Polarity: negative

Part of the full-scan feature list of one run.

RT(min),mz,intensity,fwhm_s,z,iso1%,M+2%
15.59,283.789,3.0e1,12,-,-,-
15.60,293.185,3.3e1,17,-,-,-
15.60,925.237,2.6e1,5,-,-,-
15.60,102.937,2.3e1,4,-,-,-
15.60,673.554,1.2e1,4,-,-,-
15.61,687.501,1.3e1,6,-,-,-
15.62,1106.873,2.4e1,5,-,-,-
15.62,917.711,1.5e1,7,-,-,-
15.62,687.472,1.4e1,6,-,-,-
15.62,136.899,1.0e1,2,-,-,-
15.63,202.860,2.3e1,13,-,-,-
15.64,485.292,5.2e1,14,-,-,-
15.64,670.520,2.5e1,3,-,-,-
15.64,1134.863,5.2e1,23,-,-,-
15.64,483.355,2.2e1,5,-,-,-
15.65,791.496,4.0e1,3,-,-,-
15.66,683.491,6.9e1,9,-,-,-
15.66,710.482,5.0e1,5,-,-,-
15.66,174.869,3.1e1,19,-,-,-
15.66,376.710,1.2e1,3,-,-,-
15.66,273.791,1.1e1,4,-,-,-
15.66,476.188,1.0e1,6,-,-,-
15.67,216.858,7.9e1,30,-,-,-
15.67,669.504,4.3e1,3,-,-,-
15.67,572.442,3.2e1,4,-,-,-
15.67,765.603,1.4e1,4,-,-,-
15.68,102.938,3.1e1,31,-,-,-
15.68,183.861,2.3e1,8,-,-,-
15.68,198.869,2.2e1,6,-,-,-
15.69,901.705,6.0e1,13,-,-,-
15.69,684.505,5.2e1,7,-,-,-
15.69,821.546,4.2e1,6,-,-,-
15.69,925.252,3.0e1,4,-,-,-
15.69,1119.859,2.4e1,4,-,-,-
15.69,185.870,1.8e1,6,-,-,-
15.70,637.172,9.1e0,2,-,-,-
15.71,685.499,5.8e1,8,-,-,-
15.71,697.502,4.9e1,5,-,-,-
15.71,979.804,1.5e1,6,-,-,-
15.71,372.730,1.5e1,4,-,-,-
15.72,711.492,4.3e1,5,-,-,-
15.73,1135.876,2.5e1,3,-,-,-
15.73,917.729,1.2e1,4,-,-,-
15.74,915.700,2.0e1,5,-,-,-
15.74,202.861,1.7e1,2,-,-,-
15.74,167.865,1.6e1,4,-,-,-
15.74,981.780,1.3e1,4,-,-,-
15.75,710.488,4.8e1,8,-,-,-
15.75,217.861,2.2e1,13,-,-,-
15.75,185.864,1.3e1,5,-,-,-
15.75,687.494,1.3e1,6,-,-,-
15.75,697.488,4.6e1,4,-,-,-
15.75,466.356,3.4e1,8,-,-,-
15.76,801.594,5.5e1,3,-,-,-
15.76,452.347,3.8e1,6,-,-,-
15.76,822.547,2.1e1,4,-,-,-
15.78,485.284,3.8e1,6,-,-,-
15.78,1121.838,2.3e1,5,-,-,-
15.78,698.489,2.0e1,7,-,-,-
15.78,276.792,1.7e1,5,-,-,-
15.78,929.713,1.4e1,3,-,-,-
15.78,1089.827,9.9e0,5,-,-,-
15.79,183.862,2.1e1,5,-,-,-
15.79,1120.860,1.8e1,11,-,-,-
15.79,202.867,1.8e1,5,-,-,-
15.80,551.095,2.3e1,3,-,-,-
15.80,1049.806,1.6e1,8,-,-,-
15.80,214.866,1.4e1,10,-,-,-
15.81,1136.853,2.3e1,4,-,-,-
15.81,197.859,2.1e1,6,-,-,-
15.81,925.208,2.6e1,4,-,-,-
15.81,961.606,1.5e1,5,-,-,-
15.82,479.373,5.3e1,4,-,-,-
15.82,635.263,4.5e1,3,-,-,-
15.82,381.286,3.2e1,5,-,-,-
15.82,1149.849,1.8e1,5,-,-,-
15.83,101.935,7.0e1,45,-,-,-
15.83,395.264,4.8e1,12,-,-,-
15.83,691.530,3.0e1,8,-,-,-
15.83,615.391,2.1e1,4,-,-,-
15.83,760.592,1.7e1,5,-,-,-
15.84,685.488,6.2e1,6,-,-,-
15.84,466.348,3.9e1,10,-,-,-
15.84,383.713,3.0e1,23,-,-,-
15.84,359.161,2.5e1,4,-,-,-
15.84,481.345,2.0e1,4,-,-,-
15.85,355.166,7.7e1,6,1,38,72
15.85,429.098,2.6e1,3,-,-,-
15.85,833.509,2.0e1,4,-,-,-
15.85,1122.869,1.7e1,5,-,-,-
15.85,929.679,1.6e1,5,-,-,-
15.86,697.502,6.1e1,12,-,-,-
15.86,184.867,5.1e1,30,-,-,-
15.86,255.238,2.2e1,6,-,-,-
15.86,384.168,1.8e1,5,-,-,-
15.86,671.508,1.8e1,4,-,-,-
15.86,132.925,1.7e1,3,-,-,-
15.86,573.443,2.6e1,6,-,-,-
15.87,283.784,3.7e1,2,-,-,-
15.87,102.933,2.5e1,4,-,-,-
15.87,765.637,1.8e1,4,-,-,-
15.87,714.187,1.7e1,4,-,-,-
15.87,699.498,1.5e1,3,-,-,-
15.88,684.498,4.8e1,4,-,-,-
15.88,787.510,3.6e1,3,-,-,-
15.88,670.517,2.9e1,3,-,-,-
15.88,727.534,1.1e1,6,-,-,-
15.89,274.794,3.5e1,8,-,-,-
15.89,806.648,3.1e1,6,-,-,-
15.89,909.744,1.8e1,6,-,-,-
15.89,486.292,1.6e1,5,-,-,-
15.89,625.471,1.2e1,5,-,-,-
15.90,144.926,7.1e1,25,-,-,-
15.90,959.607,7.0e1,15,-,-,-
15.90,1135.863,5.4e1,7,-,-,-
15.90,125.935,4.9e1,4,-,-,-
15.90,1148.860,2.3e1,4,-,-,-
15.92,202.867,2.1e1,4,-,-,-
15.92,981.771,1.7e1,4,-,-,-
15.92,1064.802,1.9e1,5,-,-,-
15.92,215.854,1.1e1,5,-,-,-
15.93,381.188,2.1e1,3,-,-,-
15.93,599.465,1.8e1,6,-,-,-
15.93,218.833,1.3e1,6,-,-,-
15.93,141.930,1.2e1,5,-,-,-
15.94,667.522,3.1e1,3,-,-,-
15.94,806.629,2.6e1,6,-,-,-
15.94,183.864,2.0e1,4,-,-,-
15.94,1441.066,1.5e1,4,-,-,-
15.96,1091.849,2.2e1,8,-,-,-
15.96,495.356,1.3e1,3,-,-,-
15.97,628.446,3.1e1,6,-,-,-
15.97,1137.865,2.0e1,7,-,-,-
15.97,185.868,1.7e1,7,-,-,-
15.97,1063.811,1.7e1,6,-,-,-
15.97,885.651,1.7e1,5,-,-,-
15.97,759.635,1.6e1,5,-,-,-
15.97,684.517,5.7e1,5,-,-,-
15.97,485.292,5.1e1,8,-,-,-
15.97,669.518,4.8e1,11,-,-,-
15.97,710.499,4.6e1,12,-,-,-
15.97,981.794,2.0e1,4,-,-,-
15.97,197.865,1.9e1,9,-,-,-
15.97,926.235,1.8e1,4,-,-,-
15.97,217.860,1.4e1,4,-,-,-
15.98,713.182,2.8e1,4,-,-,-
15.98,573.437,2.7e1,6,-,-,-
15.98,1107.871,2.1e1,5,-,-,-
15.98,933.715,1.5e1,6,-,-,-
15.99,1135.849,5.2e1,5,-,-,-
15.99,790.529,4.7e1,3,-,-,-
15.99,1120.854,3.3e1,10,-,-,-
15.99,915.679,3.1e1,6,-,-,-
15.99,909.718,1.8e1,4,-,-,-
16.00,789.535,6.9e1,6,-,-,-
16.00,952.775,2.1e1,5,-,-,-
16.00,263.170,1.7e1,8,-,-,-
16.00,1077.800,1.6e1,6,-,-,-
16.00,234.827,1.3e1,4,-,-,-
16.00,439.353,1.2e1,4,-,-,-
16.01,481.328,2.4e1,4,-,-,-
16.01,202.863,2.2e1,9,-,-,-
16.01,499.375,2.1e1,4,-,-,-
16.02,910.737,1.7e1,5,-,-,-
16.02,169.874,1.4e1,3,-,-,-
16.03,293.185,3.5e1,5,-,-,-
16.03,466.344,3.6e1,4,-,-,-
16.03,160.924,1.3e1,4,-,-,-
16.04,183.860,2.2e1,5,-,-,-
16.04,214.857,1.2e1,4,-,-,-
16.05,283.785,3.2e1,15,-,-,-
16.05,713.181,2.6e1,4,-,-,-
16.05,136.896,1.7e1,6,-,-,-
16.05,217.855,1.5e1,3,-,-,-
16.05,299.783,1.5e1,2,-,-,-
16.06,523.336,2.0e1,5,-,-,-
16.06,118.934,2.0e1,3,-,-,-
16.06,1150.851,1.2e1,4,-,-,-
16.07,951.788,4.6e1,11,-,-,-
16.07,887.668,2.2e1,4,-,-,-
16.08,515.317,3.6e1,4,-,-,-
16.08,439.315,1.4e1,4,-,-,-
16.08,759.621,2.2e1,8,-,-,-
16.09,952.796,2.3e1,4,-,-,-
16.09,815.614,1.1e1,3,-,-,-
16.10,789.539,4.6e1,5,-,-,-
16.10,627.443,4.1e1,10,-,-,-
16.10,1120.846,3.6e1,3,-,-,-
16.10,710.486,3.4e1,8,-,-,-
16.10,790.582,1.4e1,3,-,-,-
16.10,145.929,1.2e1,7,-,-,-
16.11,481.345,2.9e1,4,-,-,-
16.11,197.861,2.3e1,7,-,-,-
16.11,529.418,1.4e1,5,-,-,-
16.12,198.870,2.8e1,15,-,-,-
16.12,755.586,7.5e0,4,-,-,-
16.13,486.299,1.7e1,8,-,-,-
16.14,453.341,2.9e1,4,-,-,-
16.14,1089.800,2.3e1,3,-,-,-
16.14,1148.873,2.0e1,5,-,-,-
16.14,1008.757,1.3e1,4,-,-,-
16.14,184.870,6.8e1,5,-,-,-
16.14,699.514,2.7e1,4,-,-,-
16.14,263.175,2.1e1,7,-,-,-
16.14,160.923,1.2e1,4,-,-,-
16.14,687.499,9.4e0,4,-,-,-
16.15,201.862,6.1e1,46,-,-,-
16.15,216.856,4.5e1,9,-,-,-
16.16,669.507,4.1e1,6,-,-,-
16.16,374.712,9.4e0,3,-,-,-
16.17,1121.865,3.5e1,6,-,-,-
16.18,409.275,4.2e1,5,-,-,-
16.18,1064.815,2.2e1,5,-,-,-
16.19,697.507,5.8e1,8,-,-,-
16.19,184.867,5.0e1,11,-,-,-
16.19,798.588,4.3e1,9,-,-,-
16.19,1106.836,3.6e1,6,-,-,-
16.19,645.550,1.4e1,4,-,-,-
16.19,215.850,1.2e1,5,-,-,-
16.19,216.860,4.4e1,14,-,-,-
16.19,831.615,2.6e1,3,-,-,-
16.19,1137.889,1.7e1,9,-,-,-
16.19,899.705,1.6e1,6,-,-,-
16.19,439.336,9.1e0,5,-,-,-
16.20,886.664,2.0e1,4,-,-,-
16.20,1147.868,1.8e1,4,-,-,-
16.20,1153.837,1.3e1,4,-,-,-
16.21,916.691,2.9e1,9,-,-,-
16.21,980.770,1.7e1,5,-,-,-
16.21,383.708,1.7e1,4,-,-,-
16.21,396.277,1.6e1,6,-,-,-
16.21,919.692,1.5e1,5,-,-,-
16.21,1025.780,1.3e1,6,-,-,-
16.22,101.935,7.3e1,25,-,-,-
16.22,1077.775,2.6e1,6,-,-,-
16.22,1092.832,2.4e1,6,-,-,-
16.22,1108.869,2.0e1,4,-,-,-
16.23,479.346,4.6e1,5,-,-,-
16.23,698.503,3.7e1,18,-,-,-
16.23,1136.873,2.9e1,5,-,-,-
16.23,1021.778,1.3e1,6,-,-,-
16.24,952.776,2.6e1,8,-,-,-
16.24,997.796,2.3e1,9,-,-,-
16.24,507.357,3.0e1,3,-,-,-
16.24,764.600,3.0e1,8,-,-,-
16.24,888.693,2.3e1,5,-,-,-
16.24,929.697,2.3e1,3,-,-,-
16.24,1103.793,1.7e1,8,-,-,-
16.25,1063.806,2.9e1,5,-,-,-
16.25,102.938,2.9e1,4,-,-,-
16.25,999.780,1.9e1,9,-,-,-
16.26,113.929,6.5e1,44,-,-,-
16.26,452.347,6.1e1,6,-,-,-
16.26,437.357,5.5e1,4,-,-,-
16.26,1120.851,5.4e1,12,-,-,-
16.26,509.351,2.5e1,6,-,-,-
16.26,985.823,2.3e1,10,-,-,-
16.27,1107.869,3.4e1,13,-,-,-
16.27,325.191,3.1e1,6,-,-,-
16.27,198.872,2.6e1,4,-,-,-
16.27,713.186,2.5e1,10,-,-,-
16.27,1035.742,2.2e1,4,-,-,-
16.27,197.863,2.0e1,8,-,-,-
16.27,132.925,1.2e1,5,-,-,-
16.28,134.899,3.9e1,13,-,-,-
16.28,263.172,2.3e1,6,-,-,-
16.28,1149.832,2.2e1,3,-,-,-
16.28,527.443,1.8e1,6,-,-,-
16.29,709.478,7.0e1,6,-,-,-
16.29,903.697,5.2e1,3,-,-,-
16.29,951.773,4.9e1,5,-,-,-
16.29,125.933,4.5e1,13,-,-,-
16.29,699.516,3.7e1,7,-,-,-
16.29,118.933,3.2e1,5,-,-,-
16.29,1089.839,2.4e1,4,-,-,-
16.29,1155.838,1.9e1,6,-,-,-
16.29,1131.827,1.5e1,6,-,-,-
16.30,466.343,4.2e1,5,-,-,-
16.30,991.736,1.9e1,5,-,-,-
16.30,1105.860,6.8e1,7,-,-,-
16.30,805.626,4.5e1,7,-,-,-
16.30,705.507,3.8e1,7,-,-,-
16.30,714.541,2.9e1,6,-,-,-
16.30,521.348,2.3e1,5,-,-,-
16.30,719.571,2.2e1,3,-,-,-
16.30,454.349,1.6e1,7,-,-,-
16.31,485.288,4.9e1,16,-,-,-
16.31,1136.867,4.2e1,6,-,-,-
16.31,1121.873,3.8e1,4,-,-,-
16.31,904.684,2.2e1,4,-,-,-
16.31,145.929,1.2e1,7,-,-,-
16.32,686.525,5.5e1,6,-,-,-
16.32,1091.847,3.5e1,8,-,-,-
16.32,846.618,3.1e1,4,-,-,-
16.32,981.800,2.5e1,5,-,-,-
16.32,1077.816,1.8e1,3,-,-,-
16.33,803.595,2.1e1,4,-,-,-
16.33,886.688,1.6e1,4,-,-,-
16.33,1007.751,1.5e1,4,-,-,-
16.35,697.488,4.8e1,4,-,-,-
16.35,1117.862,1.8e1,3,-,-,-
16.35,686.256,7.6e1,4,-,-,-
16.35,703.262,7.0e1,3,-,-,-
16.35,652.251,6.8e1,3,-,-,-
16.35,1213.563,5.9e1,2,-,-,-
16.35,672.280,5.8e1,4,-,-,-
16.35,482.333,5.2e1,5,-,-,-
16.35,479.336,5.1e1,6,-,-,-
16.35,620.268,5.0e1,4,-,-,-
16.35,689.267,3.2e1,5,-,-,-
16.35,1122.868,2.2e1,8,-,-,-
16.36,665.257,5.0e1,3,-,-,-
16.36,1818.870,4.9e1,2,-,-,-
16.36,641.263,4.8e1,4,-,-,-
16.36,668.251,4.3e1,4,-,-,-
16.36,1243.571,3.9e1,3,-,-,-
16.36,658.262,2.6e1,4,-,-,-
16.37,719.268,3.3e1,4,-,-,-
16.37,401.137,2.8e1,4,-,-,-
16.37,710.297,1.9e1,4,-,-,-
16.37,183.858,1.3e1,3,-,-,-
16.38,628.455,4.8e1,3,-,-,-
16.38,813.530,1.5e1,4,-,-,-
16.40,543.455,2.5e1,3,-,-,-
16.40,759.629,1.7e1,5,-,-,-
16.40,1137.868,1.5e1,5,-,-,-
16.41,764.464,4.9e1,3,-,-,-
16.41,1009.466,4.8e1,3,-,-,-
16.41,1011.474,3.2e1,5,-,-,-
16.41,481.334,6.3e1,5,-,-,-
16.41,887.675,3.9e1,15,-,-,-
16.41,710.491,2.2e1,5,-,-,-
16.41,981.755,2.0e1,3,-,-,-
16.42,970.556,7.5e1,4,-,-,-
16.42,1026.489,6.6e1,4,-,-,-
16.42,1021.551,5.7e1,4,-,-,-
16.42,669.525,4.6e1,4,-,-,-
16.42,831.611,3.8e1,3,-,-,-
16.42,763.603,3.7e1,7,-,-,-
16.42,485.290,3.6e1,2,-,-,-
16.42,184.871,3.2e1,4,-,-,-
16.42,1101.845,1.5e1,4,-,-,-
16.43,887.469,4.4e1,3,-,-,-
16.43,952.780,3.6e1,5,-,-,-
16.43,985.823,2.3e1,5,-,-,-
16.43,925.226,2.1e1,3,-,-,-
16.43,118.935,1.7e1,5,-,-,-
16.43,1163.836,1.7e1,7,-,-,-
16.43,1036.746,1.2e1,7,-,-,-
16.44,613.450,2.6e1,3,-,-,-
16.44,817.419,2.6e1,2,-,-,-
16.44,1033.794,2.3e1,5,-,-,-
16.44,996.526,1.2e1,4,-,-,-
16.45,1121.848,6.1e1,7,-,-,-
16.46,699.515,3.2e1,3,-,-,-
16.46,263.168,2.6e1,4,-,-,-
16.46,1035.755,2.1e1,4,-,-,-
16.46,1150.889,1.9e1,5,-,-,-
16.46,915.688,4.9e1,4,-,-,-
16.46,1148.878,4.4e1,6,-,-,-
16.46,698.512,3.3e1,4,-,-,-
16.46,806.633,3.1e1,11,-,-,-
16.46,979.771,3.0e1,8,-,-,-
16.46,706.513,2.7e1,5,-,-,-
16.46,873.679,1.7e1,4,-,-,-
16.47,437.337,6.6e1,8,1,45,-
16.47,951.780,5.0e1,11,-,-,-
16.47,803.571,2.5e1,3,-,-,-
16.47,945.714,1.7e1,4,-,-,-
16.48,669.517,6.4e1,5,-,-,-
16.48,1108.876,2.2e1,4,-,-,-
16.48,742.370,1.8e1,4,-,-,-
16.49,846.607,4.5e1,5,-,-,-
16.49,125.933,3.9e1,15,-,-,-
16.49,184.865,3.4e1,4,-,-,-
16.49,1064.807,2.9e1,9,-,-,-
16.49,984.772,1.8e1,4,-,-,-
16.50,805.621,5.1e1,6,-,-,-
16.50,481.340,3.5e1,7,-,-,-
16.50,1092.850,3.2e1,6,-,-,-
16.50,325.194,2.5e1,3,-,-,-
16.50,930.666,2.3e1,5,1,90,-
16.50,980.773,2.0e1,3,-,-,-
16.50,198.864,1.8e1,5,-,-,-
16.51,1049.777,3.2e1,4,-,-,-
16.51,832.631,3.0e1,6,-,-,-
16.51,713.176,2.2e1,5,-,-,-
16.51,1132.843,2.0e1,11,-,-,-
16.51,977.739,1.7e1,4,-,-,-
16.52,697.497,6.6e1,8,-,-,-
16.52,641.444,5.9e1,7,-,-,-
16.52,1136.865,5.7e1,3,-,-,-
16.52,709.495,3.8e1,4,-,-,-
16.52,134.901,4.2e1,5,-,-,-
16.52,929.700,3.9e1,7,-,-,-
16.52,485.280,3.0e1,5,-,-,-
16.52,918.668,2.5e1,5,-,-,-
16.52,985.809,2.3e1,3,-,-,-
16.53,801.598,4.5e1,9,-,-,-
16.53,509.352,3.5e1,4,-,-,-
